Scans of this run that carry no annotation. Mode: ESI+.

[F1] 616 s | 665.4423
mass/charge, rel_int
665.443, 999
622.030, 289
540.002, 31
623.027, 24
558.009, 18
149.131, 17
467.193, 15
393.067, 14
477.997, 13
663.356, 12
663.425, 12
188.900, 12
309.246, 11
577.198, 11
355.728, 11
622.118, 11
365.987, 11
471.443, 11
539.034, 11
444.083, 10
618.832, 10
497.243, 10
384.367, 10
473.279, 10
475.980, 10
485.820, 10
391.882, 10
476.259, 10
340.842, 9
405.403, 9
510.980, 9
183.020, 9
407.752, 9
459.278, 9
505.316, 9
531.790, 9

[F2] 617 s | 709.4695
mass/charge, rel_int
709.469, 999
707.372, 24
248.083, 22
205.166, 22
135.094, 21
306.908, 19
528.070, 18
604.330, 18
328.922, 17
353.209, 17
496.259, 17
549.412, 17
591.421, 17
253.235, 17
434.815, 16
144.076, 16
350.153, 16
301.993, 16
386.967, 16
339.148, 15
350.822, 15
551.338, 15
706.529, 15
568.122, 15
487.175, 15
272.157, 15
531.744, 15
510.931, 14
521.263, 14
617.364, 14
663.474, 14
137.098, 14
141.076, 14
375.780, 14
391.398, 14
505.848, 14

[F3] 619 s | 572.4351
mass/charge, rel_int
569.366, 999
133.088, 541
570.363, 481
175.979, 153
177.113, 147
293.202, 147
559.941, 142
234.051, 138
467.154, 138
200.104, 132
368.922, 128
315.111, 126
417.219, 126
356.831, 124
261.083, 122
162.991, 120
309.195, 118
313.191, 118
554.353, 118
229.215, 116
309.900, 114
569.469, 114
279.037, 112
415.247, 112
470.188, 112
320.999, 111
357.113, 111
124.079, 109
568.156, 109
97.888, 107
314.755, 107
407.219, 107
489.998, 107
477.983, 105
230.220, 103
255.931, 103

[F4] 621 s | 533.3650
mass/charge, rel_int
533.365, 999
148.001, 39
301.893, 38
155.018, 37
184.028, 37
372.661, 33
259.889, 33
265.084, 33
109.033, 31
300.917, 31
530.448, 30
177.110, 30
205.867, 30
149.133, 29
162.986, 29
297.009, 29
492.450, 29
365.155, 29
368.151, 29
123.116, 28
333.139, 28
365.121, 28
427.218, 28
149.942, 28
215.025, 28
240.111, 28
280.966, 28
301.838, 28
359.989, 28
530.384, 28
133.087, 27
259.198, 27
289.953, 27
121.104, 27
184.052, 27
332.968, 27

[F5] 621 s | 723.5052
mass/charge, rel_int
723.504, 999
177.116, 18
149.139, 14
547.393, 12
207.112, 12
557.272, 12
721.744, 12
315.196, 11
192.953, 10
359.229, 10
528.952, 10
574.752, 10
710.567, 10
717.632, 10
133.090, 10
134.090, 9
308.154, 9
558.612, 9
157.108, 9
560.601, 9
721.408, 9
442.814, 9
444.225, 9
555.660, 9
175.102, 8
339.044, 8
362.935, 8
136.079, 8
549.339, 8
161.123, 8
222.156, 8
135.089, 8
179.125, 8
337.176, 8
685.542, 8
691.808, 8

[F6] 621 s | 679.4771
mass/charge, rel_int
679.478, 999
133.091, 12
199.208, 11
650.551, 10
621.209, 8
505.102, 8
551.773, 8
155.181, 8
473.422, 7
566.627, 7
648.571, 7
306.965, 7
416.062, 7
653.973, 7
545.961, 7
95.085, 7
672.376, 7
284.815, 7
365.051, 7
256.103, 6
309.181, 6
141.099, 6
158.969, 6
161.125, 6
308.189, 6
515.971, 6
316.197, 6
111.060, 6
135.110, 6
340.206, 6
478.927, 6
544.272, 6
587.325, 6
131.931, 6
208.247, 6
329.219, 6

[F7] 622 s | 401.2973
mass/charge, rel_int
401.297, 999
117.962, 206
115.965, 134
331.959, 84
343.171, 82
126.973, 73
344.166, 62
116.965, 61
233.088, 60
393.975, 58
77.895, 57
119.958, 56
125.954, 55
399.238, 54
243.940, 54
311.299, 53
123.086, 52
185.051, 52
202.018, 51
228.981, 49
279.224, 49
48.017, 48
208.835, 47
337.202, 47
121.067, 46
133.068, 46
182.029, 46
193.009, 46
251.924, 46
277.970, 45
343.875, 45
167.938, 44
189.966, 44
114.967, 43
145.103, 43
147.971, 43

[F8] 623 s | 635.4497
mass/charge, rel_int
635.451, 999
469.219, 46
451.215, 27
565.076, 27
194.955, 25
492.962, 25
172.150, 24
189.009, 24
287.219, 24
375.200, 24
621.348, 24
179.112, 23
258.990, 23
271.902, 23
270.949, 23
446.797, 22
514.149, 22
357.172, 22
535.046, 22
566.320, 22
423.320, 21
459.252, 21
468.196, 21
633.442, 21
282.138, 21
384.857, 21
475.305, 21
617.420, 21
221.066, 20
312.159, 20
546.826, 20
548.333, 20
242.848, 20
160.838, 20
446.171, 20
574.362, 20

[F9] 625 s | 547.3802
mass/charge, rel_int
547.379, 999
381.154, 75
462.162, 34
139.072, 32
313.138, 32
525.888, 32
277.266, 31
306.946, 31
544.828, 31
545.342, 31
316.379, 30
147.004, 29
484.371, 29
188.078, 29
409.178, 29
540.290, 29
545.631, 28
233.067, 28
272.160, 27
312.924, 27
435.143, 27
142.940, 27
466.235, 27
206.041, 27
544.215, 27
328.338, 26
237.001, 25
276.793, 25
351.836, 25
413.201, 25
471.322, 25
208.766, 24
327.147, 24
357.138, 24
357.782, 24
411.183, 24

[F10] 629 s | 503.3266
mass/charge, rel_int
503.327, 999
337.113, 138
501.299, 77
421.200, 64
223.136, 45
245.911, 43
143.056, 42
316.790, 42
245.179, 41
280.152, 41
443.274, 41
133.077, 39
154.029, 39
259.110, 38
87.025, 37
121.020, 36
150.963, 36
335.101, 36
171.992, 34
287.131, 34
115.126, 33
165.084, 32
327.238, 32
344.953, 32
267.119, 32
358.010, 32
371.161, 31
403.219, 31
289.163, 30
296.999, 30
327.881, 30
345.228, 30
413.815, 30
177.101, 30
249.094, 29
422.123, 29

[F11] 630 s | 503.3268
mass/charge, rel_int
503.327, 999
337.109, 132
133.080, 60
138.027, 48
448.152, 47
420.125, 46
154.990, 44
367.002, 42
381.041, 42
400.139, 42
442.149, 42
308.995, 41
121.060, 41
257.133, 41
222.053, 40
338.104, 40
357.247, 40
443.974, 40
398.110, 39
457.142, 39
136.925, 38
185.003, 38
143.975, 38
182.986, 38
191.876, 38
149.017, 37
156.063, 37
257.780, 37
216.026, 36
389.252, 36
199.009, 36
359.008, 36
501.309, 36
442.012, 35
458.371, 35
227.186, 34

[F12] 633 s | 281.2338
mass/charge, rel_int
149.018, 999
150.018, 213
190.863, 149
189.872, 131
109.098, 120
93.065, 113
159.076, 99
176.874, 98
105.068, 96
121.089, 87
191.864, 84
149.977, 83
177.149, 83
135.110, 82
236.859, 82
107.079, 81
148.973, 79
91.047, 73
193.868, 73
267.121, 73
149.044, 72
199.855, 71
132.999, 69
149.126, 69
142.151, 68
152.981, 68
212.056, 66
111.111, 65
140.980, 65
213.883, 65
266.112, 65
119.085, 64
157.092, 64
167.141, 64
128.098, 61
137.123, 61

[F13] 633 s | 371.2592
mass/charge, rel_int
371.258, 999
282.272, 318
268.246, 231
247.227, 155
92.054, 140
111.038, 135
199.067, 135
182.048, 131
170.984, 127
167.990, 123
284.242, 123
126.987, 121
128.960, 121
149.133, 121
154.040, 121
177.992, 121
146.961, 119
309.253, 114
321.135, 112
327.057, 112
129.051, 110
142.001, 110
146.988, 110
214.008, 108
279.948, 108
118.962, 106
217.078, 104
328.125, 104
161.018, 102
290.956, 102
177.038, 99
226.913, 99
310.292, 99
357.277, 97
165.157, 95
235.015, 95

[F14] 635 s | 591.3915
mass/charge, rel_int
591.393, 999
425.170, 195
433.292, 144
503.394, 122
195.079, 107
255.102, 106
147.114, 100
328.219, 99
499.304, 97
321.228, 93
351.253, 91
111.118, 90
231.919, 89
344.861, 87
178.999, 86
216.018, 86
342.771, 86
274.135, 84
337.149, 84
520.811, 84
185.007, 83
473.195, 83
511.261, 83
185.106, 81
542.267, 81
223.931, 80
309.080, 80
437.259, 80
206.119, 77
218.006, 75
235.239, 75
338.921, 75
207.128, 74
295.063, 74
296.834, 74
423.151, 74

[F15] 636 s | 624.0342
mass/charge, rel_int
622.029, 999
540.006, 114
477.989, 61
558.016, 44
393.971, 42
624.032, 36
475.993, 34

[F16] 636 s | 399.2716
mass/charge, rel_int
399.270, 999
117.959, 372
393.963, 259
233.079, 215
285.097, 189
315.937, 172
311.289, 163
297.149, 150
187.018, 148
249.218, 148
158.976, 144
341.220, 144
114.962, 141
187.879, 141
170.998, 139
196.006, 139
243.934, 139
355.196, 139
330.160, 137
339.196, 137
171.046, 135
178.130, 135
197.034, 135
397.431, 135
246.062, 133
321.816, 133
211.082, 131
254.940, 131
380.182, 131
174.990, 128
193.131, 128
208.922, 128
308.984, 128
352.370, 128
149.942, 126
155.013, 126

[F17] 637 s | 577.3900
mass/charge, rel_int
577.388, 999
224.987, 193
254.995, 189
409.184, 158
351.255, 149
240.980, 137
575.399, 137
256.004, 133
301.141, 123
239.006, 119
309.082, 115
374.863, 104
425.148, 101
538.089, 97
184.921, 96
477.253, 96
496.288, 96
115.960, 93
241.024, 92
270.983, 87
574.418, 86
544.475, 84
133.067, 83
438.779, 83
310.085, 82
320.775, 82
334.141, 82
574.027, 80
409.239, 79
451.266, 79
485.317, 79
205.109, 78
221.157, 78
294.118, 76
327.079, 76
352.194, 76

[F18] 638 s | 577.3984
mass/charge, rel_int
577.395, 999
224.990, 207
325.082, 200
326.077, 123
575.375, 112
99.059, 95
394.192, 95
240.988, 94
327.237, 92
205.167, 90
165.986, 87
314.171, 86
505.146, 84
575.867, 84
198.990, 83
315.144, 83
255.005, 82
258.981, 82
311.085, 82
205.115, 80
211.106, 80
425.239, 80
309.082, 79
302.807, 78
357.107, 78
398.936, 78
292.227, 76
332.905, 76
434.976, 76
294.191, 75
338.298, 75
387.059, 75
120.990, 74
225.992, 74
252.989, 74
324.995, 74

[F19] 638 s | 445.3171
mass/charge, rel_int
445.317, 999
443.338, 354
277.115, 117
443.297, 103
133.912, 90
357.248, 88
83.866, 87
165.094, 86
443.426, 85
443.236, 84
181.912, 81
100.113, 79
199.078, 79
196.137, 76
220.018, 75
311.166, 73
391.330, 73
278.122, 71
154.875, 70
220.130, 70
331.123, 70
443.160, 69
242.168, 68
149.023, 67
319.166, 67
316.872, 65
402.159, 65
290.124, 64
327.034, 64
325.264, 63
443.512, 63
279.143, 62
346.241, 62
395.913, 62
405.206, 62
62.016, 61

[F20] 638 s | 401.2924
mass/charge, rel_int
401.294, 999
399.311, 606
233.083, 216
115.965, 214
399.273, 177
359.840, 173
301.139, 171
173.986, 166
317.283, 164
161.967, 160
311.968, 146
313.210, 146
343.001, 146
189.004, 144
160.974, 142
247.930, 142
257.107, 142
117.962, 139
173.099, 135
290.920, 135
311.301, 135
214.033, 133
363.886, 133
371.969, 133
399.353, 133
75.980, 131
265.269, 131
147.048, 127
203.023, 127
233.037, 125
272.174, 125
116.970, 123
121.956, 123
133.962, 123
292.927, 123
310.966, 123

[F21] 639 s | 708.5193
mass/charge, rel_int
495.270, 999
663.465, 771
607.394, 551
551.335, 478
552.336, 460
608.401, 374
336.177, 297
496.279, 297
355.197, 281
439.208, 267
664.465, 215
238.066, 165
364.242, 134
329.042, 127
327.095, 116
338.193, 115
327.233, 113
637.383, 110
188.965, 105
326.103, 105
244.944, 104
404.126, 102
427.175, 102
453.256, 102
132.075, 101
496.338, 101
166.094, 99
180.090, 99
266.099, 99
354.200, 99
373.235, 99
665.341, 99
335.193, 97
376.819, 97
385.179, 97
337.189, 96

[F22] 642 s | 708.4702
mass/charge, rel_int
551.297, 999
663.417, 956
607.354, 923
495.235, 616
552.298, 515
664.417, 458
496.237, 361
608.353, 275
383.131, 206
441.180, 167
607.435, 160
239.122, 154
583.683, 151
332.170, 138
418.106, 138
373.204, 134
706.170, 125
622.883, 123
495.554, 121
268.797, 119
607.927, 119
662.261, 117
284.983, 115
439.180, 115
320.892, 113
257.206, 112
340.823, 112
93.063, 110
363.727, 110
643.504, 110
251.938, 106
291.072, 106
162.903, 104
242.837, 104
537.272, 104
215.010, 102

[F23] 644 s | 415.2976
mass/charge, rel_int
415.300, 999
413.319, 138
149.136, 44
371.350, 41
172.990, 38
250.078, 38
167.083, 37
147.116, 36
151.111, 36
395.302, 36
125.061, 36
132.077, 36
151.060, 36
163.149, 35
107.046, 34
330.793, 33
301.135, 33
413.273, 33
114.095, 32
116.061, 32
345.229, 32
372.148, 32
133.975, 31
314.170, 31
209.106, 30
312.292, 30
352.314, 30
100.108, 30
95.081, 29
176.062, 29
357.132, 29
220.750, 29
313.206, 29
195.067, 28
249.076, 28
322.787, 28

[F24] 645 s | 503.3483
mass/charge, rel_int
503.348, 999
337.126, 155
213.894, 68
338.136, 67
501.443, 57
151.097, 56
287.175, 50
209.098, 50
347.180, 50
416.189, 50
200.094, 49
180.957, 48
254.144, 48
295.026, 46
386.424, 46
161.102, 45
417.281, 45
501.292, 45
239.054, 43
327.245, 43
342.772, 43
165.010, 43
252.910, 42
343.232, 41
235.042, 40
276.153, 39
292.920, 39
387.237, 39
159.032, 39
184.974, 39
236.993, 38
366.163, 38
480.119, 38
501.342, 38
119.972, 37
149.134, 37

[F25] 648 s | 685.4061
mass/charge, rel_int
685.404, 999
618.364, 92
619.351, 75
103.037, 74
310.293, 62
300.284, 54
680.404, 54
370.760, 53
208.049, 52
321.233, 52
162.915, 51
639.314, 51
301.190, 48
421.292, 48
683.437, 47
123.934, 45
400.109, 45
552.300, 45
355.232, 44
401.115, 44
417.234, 44
149.127, 43
376.743, 43
683.316, 43
283.258, 42
643.025, 42
647.417, 42
326.828, 41
437.479, 41
626.543, 41
386.228, 40
310.927, 39
319.701, 39
339.178, 39
425.304, 39
638.466, 39

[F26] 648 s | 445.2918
mass/charge, rel_int
445.292, 999
443.313, 127
443.273, 115
277.095, 83
93.073, 78
279.211, 75
249.072, 73
179.073, 71
318.182, 69
268.860, 68
199.051, 65
203.098, 65
397.298, 65
443.201, 65
194.032, 64
354.208, 64
311.256, 61
297.147, 60
208.063, 57
335.232, 57
140.954, 55
284.115, 55
330.391, 55
305.202, 54
344.979, 54
133.052, 53
201.151, 53
209.140, 52
274.123, 52
273.140, 51
147.017, 50
233.106, 50
397.251, 50
109.098, 49
317.048, 49
390.258, 49

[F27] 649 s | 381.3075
mass/charge, rel_int
214.259, 999
381.307, 554
185.021, 493
263.111, 445
124.129, 439
313.210, 427
325.200, 403
246.100, 397
153.130, 391
315.206, 385
363.329, 385
96.097, 379
153.103, 379
250.265, 379
266.073, 379
140.005, 373
160.117, 373
309.202, 373
321.218, 373
240.155, 367
268.155, 367
159.098, 361
241.055, 361
337.275, 355
208.178, 343
209.195, 343
124.087, 337
338.192, 337
300.115, 331
339.237, 331
151.993, 313
235.215, 307
343.145, 301
259.182, 295
338.351, 295
324.229, 289

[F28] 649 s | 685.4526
mass/charge, rel_int
685.453, 999
351.264, 104
617.403, 75
353.279, 44
556.749, 40
140.074, 39
683.511, 39
145.103, 37
473.293, 37
394.277, 35
109.102, 35
183.214, 35
235.114, 34
371.261, 34
432.815, 34
311.305, 34
149.028, 33
215.976, 33
682.922, 33
264.861, 33
361.171, 33
668.655, 33
284.823, 32
357.123, 32
300.133, 32
303.232, 32
360.232, 32
278.232, 31
407.230, 31
598.769, 31
683.465, 31
458.346, 30
502.336, 30
282.282, 30
327.246, 30
555.380, 30

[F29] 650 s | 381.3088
mass/charge, rel_int
338.349, 999
214.258, 674
215.264, 662
379.258, 532
115.066, 438
303.331, 438
321.352, 426
195.189, 414
196.029, 402
125.104, 396
260.180, 390
379.295, 390
166.989, 384
170.153, 367
217.051, 355
147.117, 349
142.131, 343
161.136, 337
178.157, 337
338.388, 337
172.992, 331
184.989, 331
177.015, 325
186.227, 325
131.006, 313
289.228, 313
381.310, 313
341.088, 307
185.192, 301
59.070, 296
299.119, 296
149.026, 290
269.242, 290
227.182, 284
163.082, 278
189.012, 278

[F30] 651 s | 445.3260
mass/charge, rel_int
445.326, 999
277.113, 147
443.314, 110
443.348, 91
265.235, 70
256.283, 68
143.088, 67
403.242, 67
385.117, 65
408.352, 65
95.066, 64
233.943, 63
244.855, 63
263.054, 63
278.117, 60
395.128, 59
116.070, 58
310.312, 58
339.207, 58
401.201, 58
353.677, 57
354.683, 57
219.969, 56
260.096, 56
137.105, 55
270.211, 55
443.214, 55
174.990, 54
380.993, 53
185.016, 52
186.091, 52
230.077, 52
341.249, 52
136.087, 51
443.274, 51
155.016, 50

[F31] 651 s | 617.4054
mass/charge, rel_int
617.412, 999
540.024, 660
558.040, 408
455.995, 335
154.977, 314
476.007, 291
478.004, 210
289.956, 208
331.969, 180
416.977, 180
415.993, 166
381.316, 159
306.226, 157
615.560, 157
246.937, 152
395.982, 152
219.786, 150
393.982, 148
458.054, 148
291.963, 145
329.246, 143
133.107, 141
391.970, 141
181.058, 138
232.992, 136
127.988, 134
413.990, 134
615.608, 131
270.133, 129
396.877, 129
396.968, 129
543.510, 129
327.265, 127
498.994, 127
615.444, 127
335.188, 125

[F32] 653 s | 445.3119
mass/charge, rel_int
445.311, 999
443.330, 146
443.287, 112
172.098, 71
277.103, 71
168.988, 67
201.140, 59
335.025, 58
279.100, 55
122.101, 54
149.026, 54
181.004, 54
132.144, 53
225.041, 52
398.342, 52
278.108, 51
130.086, 50
325.169, 50
140.044, 49
196.975, 49
231.014, 49
170.047, 47
284.177, 47
371.235, 47
387.163, 47
190.908, 46
307.159, 46
313.159, 46
443.193, 46
135.115, 45
149.091, 44
149.135, 44
169.894, 44
277.058, 44
293.099, 43
333.814, 43

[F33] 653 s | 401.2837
mass/charge, rel_int
401.284, 999
117.959, 242
311.291, 135
399.280, 129
233.076, 113
360.368, 110
275.976, 103
311.977, 96
154.968, 95
177.109, 93
307.974, 93
171.978, 89
105.071, 88
131.979, 88
203.140, 86
185.007, 83
208.952, 83
221.006, 83
221.153, 83
112.062, 81
178.942, 81
184.985, 79
195.046, 79
151.146, 77
152.995, 75
243.939, 75
294.178, 75
344.295, 75
121.101, 72
154.076, 72
170.994, 72
183.973, 72
209.090, 72
290.934, 72
112.904, 71
256.961, 71

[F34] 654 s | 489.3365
mass/charge, rel_int
489.334, 999
321.134, 106
184.957, 99
487.363, 97
372.280, 85
337.132, 81
209.062, 75
371.161, 73
177.159, 69
296.693, 68
356.188, 67
199.098, 66
247.113, 66
158.995, 65
232.181, 65
410.098, 64
335.112, 63
111.970, 61
321.096, 61
486.384, 61
271.235, 60
375.089, 59
403.299, 59
193.080, 58
315.145, 58
319.227, 58
217.143, 57
252.933, 57
327.264, 57
487.322, 57
487.752, 57
155.139, 56
322.137, 56
487.404, 56
487.265, 54
149.137, 53

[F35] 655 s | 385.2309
mass/charge, rel_int
383.433, 999
195.170, 932
231.087, 711
162.989, 634
149.131, 624
338.355, 624
182.157, 605
330.240, 605
213.185, 596
111.077, 586
313.213, 567
165.085, 557
383.227, 557
108.091, 548
139.024, 538
97.104, 519
175.114, 519
296.164, 519
257.146, 500
321.328, 500
235.889, 490
167.026, 471
232.164, 471
287.129, 461
325.231, 461
187.018, 452
214.254, 452
322.316, 452
347.036, 442
352.418, 442
137.999, 432
174.048, 432
306.954, 432
128.033, 423
221.217, 423
337.066, 423

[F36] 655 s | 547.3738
mass/charge, rel_int
547.375, 999
381.148, 180
379.136, 78
545.481, 78
545.382, 68
95.085, 56
298.342, 55
144.075, 52
538.277, 48
195.028, 47
381.212, 45
338.326, 45
545.414, 43
133.088, 41
111.123, 41
461.928, 41
309.317, 40
409.050, 38
126.975, 38
151.080, 38
276.107, 38
374.906, 38
239.146, 37
310.181, 37
483.798, 37
151.148, 36
164.929, 36
217.033, 36
270.249, 36
193.010, 35
222.040, 35
380.283, 34
421.290, 34
162.095, 34
232.877, 33
353.288, 33

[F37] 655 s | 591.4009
mass/charge, rel_int
591.401, 999
425.177, 289
588.449, 128
426.179, 91
100.112, 88
433.293, 87
446.251, 67
179.039, 66
411.180, 65
142.075, 63
189.051, 63
268.816, 57
310.314, 57
419.659, 56
589.390, 56
141.054, 54
370.252, 54
123.115, 53
588.249, 53
179.000, 52
267.709, 50
485.308, 50
169.085, 49
548.401, 49
447.718, 49
424.153, 48
588.545, 48
240.978, 47
341.074, 47
352.187, 47
426.138, 47
215.017, 46
379.171, 46
474.037, 46
213.109, 45
308.223, 44

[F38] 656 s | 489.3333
mass/charge, rel_int
489.336, 999
321.134, 129
487.315, 104
487.349, 98
278.142, 86
487.530, 74
131.080, 72
262.170, 72
322.137, 72
275.156, 71
156.073, 70
431.275, 70
317.735, 69
472.994, 68
324.170, 65
393.324, 64
293.008, 61
144.106, 60
158.961, 60
353.217, 60
429.292, 59
159.963, 58
334.982, 56
112.070, 55
162.913, 55
356.254, 55
381.303, 52
458.248, 50
217.156, 48
296.171, 48
351.250, 48
113.057, 47
240.081, 47
344.806, 46
401.248, 46
487.415, 46

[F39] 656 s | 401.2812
mass/charge, rel_int
401.283, 999
233.077, 279
195.065, 93
297.983, 91
158.116, 90
321.310, 88
147.113, 87
117.962, 84
312.299, 83
328.144, 83
57.043, 80
247.937, 79
230.924, 78
352.683, 78
115.962, 77
177.127, 77
238.215, 75
339.076, 75
146.984, 74
231.015, 74
274.930, 74
341.224, 74
162.946, 73
184.050, 73
135.098, 71
184.984, 71
271.921, 70
126.964, 69
242.125, 69
310.307, 69
355.257, 67
148.000, 66
289.193, 66
358.275, 66
363.236, 66
399.383, 66

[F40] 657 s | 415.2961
mass/charge, rel_int
415.297, 999
249.073, 66
231.080, 40
187.999, 40
259.085, 39
91.052, 36
125.071, 36
160.947, 36
325.167, 35
250.081, 33
299.135, 33
413.295, 32
223.219, 32
149.021, 31
149.128, 31
353.290, 30
396.426, 30
160.990, 29
174.112, 29
185.882, 29
204.156, 29
232.105, 29
275.247, 29
179.059, 28
368.225, 28
407.156, 28
154.969, 28
258.008, 28
275.108, 27
347.296, 27
301.129, 26
412.403, 26
111.079, 26
241.088, 26
271.169, 26
387.419, 26

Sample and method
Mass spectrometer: maXis
Run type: blank
Method: organic extract, maXis
Project: Human dataset
